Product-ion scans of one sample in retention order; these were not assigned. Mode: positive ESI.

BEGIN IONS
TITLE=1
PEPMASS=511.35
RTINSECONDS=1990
502.95 49
493.81 35
493.28 100
492.31 38
490.99 39
476.11 31
475.18 56
473.20 31
437.32 40
436.16 28
423.17 32
403.97 36
393.26 31
381.94 30
377.16 38
363.10 38
339.20 74
309.30 31
299.20 35
296.07 29
295.11 29
293.24 34
287.07 37
285.10 65
281.10 31
261.08 45
253.07 28
250.99 40
226.94 32
223.07 36
213.01 30
209.10 28
178.96 33
175.09 35
169.07 37
167.13 33
END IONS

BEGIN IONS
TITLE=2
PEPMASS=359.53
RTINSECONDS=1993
359.67 21
359.32 100
332.19 9
331.44 9
330.82 7
330.20 5
329.37 1
328.95 6
234.07 4
147.07 6
128.77 5
123.19 7
END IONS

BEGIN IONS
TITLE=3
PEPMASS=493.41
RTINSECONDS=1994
475.83 3
475.45 42
474.19 30
459.08 33
457.77 5
457.32 63
446.73 2
446.32 35
431.32 21
402.45 23
392.19 28
360.32 17
321.64 5
321.20 62
311.63 8
311.20 100
279.20 23
243.07 36
211.38 8
210.94 100
188.07 14
END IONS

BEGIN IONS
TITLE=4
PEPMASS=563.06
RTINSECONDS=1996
553.20 48
545.38 52
544.30 84
529.31 32
489.12 88
487.32 36
431.12 49
408.70 33
405.26 40
403.19 32
402.24 28
401.25 46
359.21 41
357.18 39
355.24 35
341.09 35
339.20 34
335.11 31
329.20 41
327.12 52
313.21 41
299.08 42
283.12 57
280.98 32
271.07 45
267.07 54
265.07 53
257.14 35
255.14 42
251.13 33
247.07 30
210.95 39
209.06 100
197.17 56
189.02 29
178.99 40
END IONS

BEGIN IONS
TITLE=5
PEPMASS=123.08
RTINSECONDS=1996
123.28 100
122.32 4
END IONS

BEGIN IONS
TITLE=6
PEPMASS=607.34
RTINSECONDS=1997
589.35 49
571.13 41
533.22 55
532.49 32
477.24 100
415.15 31
399.15 39
359.08 40
347.09 40
346.10 45
345.08 36
329.20 69
328.04 28
327.15 41
317.26 35
311.31 42
299.12 27
287.13 63
285.12 26
281.14 30
275.08 30
271.04 35
269.03 48
263.32 30
255.08 50
253.98 30
252.99 45
236.97 37
235.10 35
219.16 34
211.11 54
209.15 37
197.02 56
195.07 63
192.94 34
167.07 29
END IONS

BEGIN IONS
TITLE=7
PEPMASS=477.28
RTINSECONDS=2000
363.45 4
363.07 52
329.61 11
329.20 100
255.20 47
END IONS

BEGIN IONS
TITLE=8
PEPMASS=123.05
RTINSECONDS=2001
123.29 100
107.07 1
95.46 2
82.06 1
END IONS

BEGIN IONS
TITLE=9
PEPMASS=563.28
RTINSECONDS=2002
531.30 33
529.22 49
527.79 26
527.29 35
489.23 51
475.24 27
454.31 22
431.06 29
415.14 25
403.21 38
390.95 21
383.17 25
358.27 30
356.12 21
345.15 47
343.10 31
341.18 56
329.09 30
328.20 22
327.07 40
307.00 20
303.00 47
297.10 43
283.12 46
281.13 22
271.02 45
269.16 30
267.11 100
263.14 21
255.19 76
253.07 27
235.13 37
210.95 22
208.99 81
196.95 40
178.96 23
END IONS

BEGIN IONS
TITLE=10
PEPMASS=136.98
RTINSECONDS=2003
137.19 100
129.12 1
128.70 2
119.07 3
109.30 10
95.45 8
93.70 1
80.77 2
67.69 2
END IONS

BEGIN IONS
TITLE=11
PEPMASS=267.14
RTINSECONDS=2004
249.06 21
220.92 5
191.36 7
190.95 71
179.62 11
179.20 100
123.32 34
END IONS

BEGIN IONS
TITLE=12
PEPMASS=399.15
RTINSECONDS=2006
381.46 25
381.20 42
380.20 15
367.22 16
363.15 86
362.25 39
345.19 18
341.05 17
340.07 15
329.19 45
323.30 23
311.29 19
295.19 86
285.95 19
282.82 19
267.09 63
263.07 18
255.03 100
251.06 43
248.20 19
221.17 18
219.13 17
211.07 24
209.05 17
206.97 21
195.02 25
193.07 41
181.16 20
179.44 17
165.07 20
142.19 16
141.35 26
139.25 17
137.37 26
123.15 18
111.45 19
END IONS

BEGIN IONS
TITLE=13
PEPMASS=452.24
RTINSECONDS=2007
442.10 20
433.54 14
433.24 55
416.13 19
415.27 16
407.19 16
393.04 15
391.61 33
391.24 100
383.10 18
377.27 17
375.24 19
367.95 14
361.07 20
351.20 23
347.23 16
337.14 43
335.15 22
334.19 14
325.20 20
323.21 25
312.55 19
303.16 15
287.02 26
270.94 19
264.96 31
251.20 16
249.07 26
246.15 17
235.05 21
226.99 22
217.18 18
209.07 21
193.14 18
153.16 18
137.19 17
END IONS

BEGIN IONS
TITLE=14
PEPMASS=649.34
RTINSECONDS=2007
630.45 28
605.32 36
595.38 35
591.20 49
589.96 28
574.16 31
516.32 31
489.20 61
485.09 28
459.20 93
445.20 32
432.20 31
405.20 53
404.20 100
400.96 57
385.18 54
366.41 46
365.32 38
359.16 66
335.20 63
330.07 31
327.15 34
301.22 39
296.95 41
296.07 27
285.07 26
271.05 32
267.02 84
252.94 51
241.07 49
223.82 39
211.07 31
208.95 44
191.21 31
180.98 41
176.57 51
END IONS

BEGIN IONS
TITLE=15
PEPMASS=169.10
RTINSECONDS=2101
169.15 3
151.85 3
151.58 3
151.06 29
148.44 2
141.35 4
141.05 7
133.36 2
127.30 1
124.43 2
123.63 6
123.27 41
111.38 6
110.50 1
110.21 5
109.71 19
109.37 100
99.44 2
96.57 2
END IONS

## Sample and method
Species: Heteropterys umbellata
Instrument: Amazon SL (Bruker Daltonics amaZon series)
Preparation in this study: Dried plant material extracted with 80% ethanol. Phenomenex C18 Luna column (250x4.6 mm, 5 um), Bruker Amazon SL ion trap, ESI positive, MRM with diclofenac internal standard.
Sample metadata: extract: 80% ethanol; material: leaves; method: LC-MS/MS MRM positive mode, ion trap
Project: Quantification and validation (MRM) of analysis - compounds isolated from Heteropterys umbellata (Malpighiaceae)
Tags: Malpighiaceae, Plants, Heteropterys umbellata, Quantification, MRM
